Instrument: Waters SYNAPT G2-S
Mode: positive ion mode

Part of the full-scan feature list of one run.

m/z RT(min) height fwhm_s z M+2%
1078.819 1.14 2.7e3 11 - -
721.475 1.14 2.6e3 17 - -
529.408 1.16 3.5e3 33 - -
194.119 1.16 2.5e3 6 - -
99.970 1.16 2.3e3 7 - -
459.271 1.17 4.5e3 9 - -
511.336 1.17 3.9e3 12 - -
626.977 1.17 3.4e3 40 - -
637.405 1.19 3.5e3 14 - -
318.793 1.19 3.2e3 60 - -
367.215 1.19 2.7e3 11 - -
482.406 1.19 2.6e3 11 - -
331.101 1.19 2.4e3 11 - -
214.918 1.19 2.3e3 12 - -
539.350 1.21 3.8e3 42 - -
648.192 1.21 3.2e3 33 - -
667.424 1.21 3.0e3 12 - -
449.157 1.21 3.0e3 48 - -
431.230 1.21 2.7e3 13 - -
300.294 1.21 2.7e3 12 - -
365.202 1.22 4.5e3 16 - -
645.506 1.22 2.8e3 19 - -
359.116 1.22 2.6e3 9 - -
350.199 1.22 2.5e3 9 - -
539.914 1.24 2.7e3 26 - -
497.309 1.24 2.4e3 13 - -
277.882 1.24 2.4e3 12 - -
327.224 1.26 7.0e3 56 - -
309.175 1.26 3.6e3 16 - -
565.390 1.26 3.6e3 41 - -
141.984 1.26 2.8e3 10 - -
473.322 1.29 3.6e3 60 - -
383.244 1.29 2.9e3 7 - -
656.531 1.29 2.6e3 9 - -
697.438 1.31 3.4e3 20 - -
140.986 1.33 2.7e3 35 - -
307.157 1.33 2.5e3 11 - -
368.204 1.34 3.1e3 5 - -
220.179 1.34 2.5e3 6 - -
565.384 1.36 4.5e3 7 - -
453.370 1.36 3.6e3 20 - -
284.155 1.36 3.3e3 62 - -
468.389 1.36 3.0e3 22 - -
403.137 1.36 2.4e3 19 - -
517.371 1.38 2.7e3 37 - -
236.879 1.38 2.6e3 24 - -
549.486 1.38 2.3e3 5 - -
553.388 1.40 5.3e3 29 - -
599.324 1.40 3.4e3 54 - -
414.215 1.40 2.9e3 12 - -
637.411 1.41 3.8e3 10 - -
620.161 1.41 2.8e3 24 - -
489.398 1.41 2.7e3 29 - -
400.255 1.45 3.6e3 43 - -
250.860 1.45 2.9e3 36 - -
287.891 1.45 2.5e3 12 - -
449.374 1.47 3.4e3 8 - -
299.191 1.47 2.8e3 23 - -
752.075 1.47 2.6e3 31 - -
365.192 1.48 3.3e3 14 - -
390.214 1.50 2.7e3 38 - -
860.609 1.50 2.7e3 7 - -
714.540 1.50 2.6e3 5 - -
324.230 1.50 2.5e3 10 - -
539.358 1.52 4.0e3 16 - -
394.223 1.52 3.2e3 7 - -
395.254 1.52 2.9e3 19 - -
372.207 1.52 2.6e3 7 - -
343.223 1.53 3.5e3 45 - -
414.215 1.53 3.2e3 10 - -
521.244 1.53 3.1e3 37 - -
331.157 1.53 3.0e3 13 - -
453.162 1.53 2.7e3 26 - -
119.088 1.55 2.8e3 14 - -
194.119 1.55 2.7e3 23 - -
127.036 1.55 2.7e3 19 - -
74.954 1.57 3.2e3 57 - -
645.507 1.57 2.8e3 19 - -
655.998 1.57 2.8e3 30 - -
253.143 1.57 2.4e3 7 - -
668.618 1.60 2.8e3 24 - -
331.102 1.60 2.6e3 13 - -
510.893 1.62 2.7e3 13 - -
501.380 1.62 2.5e3 5 - -
148.990 1.62 2.5e3 8 - -
583.399 1.64 3.1e3 24 - -
311.151 1.64 2.3e3 8 - -
656.498 1.65 3.1e3 70 - -
399.183 1.65 2.2e3 7 - -
437.237 1.65 2.2e3 9 - -
511.335 1.67 4.4e3 12 - -
287.890 1.67 2.3e3 6 - -
673.377 1.69 3.3e3 17 - -
339.221 1.69 2.6e3 14 - -
397.205 1.71 3.4e3 25 - -
519.317 1.71 2.7e3 11 - -
305.166 1.72 5.5e3 8 - -
553.387 1.72 4.5e3 7 - -
565.391 1.72 3.7e3 20 - -
265.903 1.72 2.5e3 10 - -
